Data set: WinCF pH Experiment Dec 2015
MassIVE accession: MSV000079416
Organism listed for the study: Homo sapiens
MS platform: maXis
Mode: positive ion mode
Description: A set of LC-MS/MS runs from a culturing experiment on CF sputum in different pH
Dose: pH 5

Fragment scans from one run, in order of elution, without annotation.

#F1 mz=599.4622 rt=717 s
118.0849 3
124.0890 4
141.0145 3
176.0582 4
177.1122 4
181.0788 4
226.9482 7
227.2508 4
240.1411 4
275.1115 4
281.0720 5
295.3126 4
311.2978 7
314.3057 4
347.1935 8
347.3589 4
365.3899 4
392.0451 4
493.5305 5
494.5739 5
519.4725 4
537.5775 4
558.5490 10
559.6574 4
562.3319 3
577.2318 4
597.5402 5
599.4626 100

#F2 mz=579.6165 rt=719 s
106.0828 17
111.0830 17
149.0994 13
191.1040 18
209.1170 13
219.1672 13
225.1852 15
229.1624 14
248.9986 14
256.2617 37
263.1697 15
282.3128 20
283.2632 15
298.3055 84
299.3204 17
310.3037 16
311.2959 100
312.2985 18
415.2124 14
520.5821 47
521.5920 37
536.5756 47
537.5814 33
558.5493 14
561.5320 13
576.5921 22
576.6006 17
579.6218 15

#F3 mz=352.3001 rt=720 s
107.0881 12
111.1266 8
113.0270 9
123.0856 11
123.1209 12
126.0363 12
136.0635 17
137.0671 17
148.9776 10
158.9540 8
166.0825 13
171.0144 9
176.0685 10
213.1081 15
218.0848 10
223.0507 10
228.1385 11
233.0682 11
251.1102 8
267.1095 11
273.1528 13
293.1776 13
305.1666 8
310.3389 9
312.1416 15
323.1352 12
350.3289 8
352.2980 100

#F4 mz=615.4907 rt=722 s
95.0827 22
111.1117 21
132.0944 18
141.1274 19
151.1519 18
163.1414 20
167.1753 18
170.2091 23
172.1833 21
197.1884 19
235.2397 18
246.0697 20
286.3050 36
291.2284 24
296.9709 21
311.2866 24
312.2881 33
356.0856 20
475.4476 19
522.5920 24
542.3115 21
557.4429 24
557.4885 26
558.4879 22
559.4958 35
602.8604 18
613.5630 36
615.4896 100

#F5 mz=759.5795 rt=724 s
132.1028 6
146.9834 7
166.0604 6
184.0709 100
185.0759 6
191.1430 5
221.0849 6
249.1592 7
280.2907 5
282.1643 6
301.0709 5
379.8196 6
441.2011 6
447.1971 7
480.5432 9
494.5677 8
496.3396 6
558.5508 5
578.5344 5
589.4203 6
641.4877 5
657.5336 6
696.4421 6
699.5784 7
756.7075 6
756.7458 5
757.6190 10
759.5800 27

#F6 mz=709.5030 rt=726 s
112.0827 12
121.0655 10
145.0519 14
155.1036 12
164.0019 13
170.1169 11
177.0652 13
205.0892 11
233.1270 13
255.2289 11
256.9540 13
284.2524 13
326.2066 11
416.3562 11
486.4897 11
494.5646 20
510.5409 11
510.5858 15
511.5566 11
574.2765 10
574.5338 14
574.5671 11
637.3759 11
641.5143 100
642.5142 41
642.6364 12
645.4363 11
705.8110 12

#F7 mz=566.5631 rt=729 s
124.0916 11
148.9751 10
149.0237 9
165.0516 12
192.1821 10
216.9235 11
242.2773 10
264.2600 13
268.2713 14
268.2953 9
282.2784 13
282.3092 54
283.2581 23
304.2786 10
309.3276 9
311.2920 100
339.2771 11
397.1467 9
436.5050 10
506.1951 10
510.5561 10
520.5963 26
522.5838 10
548.5337 10
564.5395 9
564.5851 17
564.6296 9
566.5645 49

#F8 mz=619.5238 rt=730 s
124.0867 16
133.0818 12
139.1462 13
206.8885 12
249.2487 11
255.3016 14
264.2762 11
273.1100 15
282.2769 12
283.3192 12
284.3038 15
286.2983 12
287.2881 12
312.3172 23
318.9783 11
352.3634 13
353.2185 14
359.1916 13
378.1454 12
396.3983 11
559.5095 31
560.5117 24
616.5065 18
616.5921 13
617.5148 26
617.5917 14
617.7123 15
619.5210 100

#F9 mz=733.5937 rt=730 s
144.1142 6
184.0717 100
185.0831 8
195.1173 8
200.0885 6
265.2466 7
339.2930 6
340.2518 6
345.1648 6
363.8369 5
388.9099 5
395.3106 5
476.0946 6
494.5672 11
510.4126 5
579.5594 5
590.5225 8
591.5132 6
601.5493 10
611.5025 6
673.6387 7
729.6772 5
730.5958 5
730.6902 6
731.5198 11
731.5611 8
731.8107 6
733.5903 28

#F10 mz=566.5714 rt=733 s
113.1288 8
118.0852 9
149.0226 11
240.2988 10
241.1315 8
254.2824 11
254.3219 8
259.1219 8
267.2684 9
270.2766 9
282.2370 8
282.3116 33
283.2694 12
283.3236 9
284.2919 11
284.3182 11
286.3110 14
296.2980 9
301.2954 9
311.2939 100
339.1392 9
377.2427 8
483.5557 12
520.5853 11
531.5290 9
548.5962 9
563.4557 12
564.5747 14

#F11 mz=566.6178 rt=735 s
107.0905 8
140.8992 8
149.0218 14
165.1135 8
193.1873 7
248.1367 7
269.2968 7
270.2701 14
282.2851 10
282.3146 51
283.2636 17
283.3087 12
284.2914 9
300.2881 13
311.2929 100
314.2148 7
336.3188 7
418.1180 8
431.3221 7
463.1038 7
480.5572 7
507.5622 7
510.5542 8
520.5788 9
521.5728 10
551.5504 8
564.4377 7
566.6254 10

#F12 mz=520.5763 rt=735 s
109.1034 15
121.1013 15
124.0958 23
163.0709 15
191.1752 17
192.1743 17
211.2205 15
253.2732 14
254.2828 37
261.1126 18
264.2648 15
268.2949 19
270.1324 14
270.2962 26
270.3262 18
281.2594 16
282.3094 26
309.1674 17
347.2480 15
390.2212 16
403.2082 15
471.3922 15
502.4816 24
506.5741 25
507.5120 15
517.5596 22
518.5635 44
520.5780 100
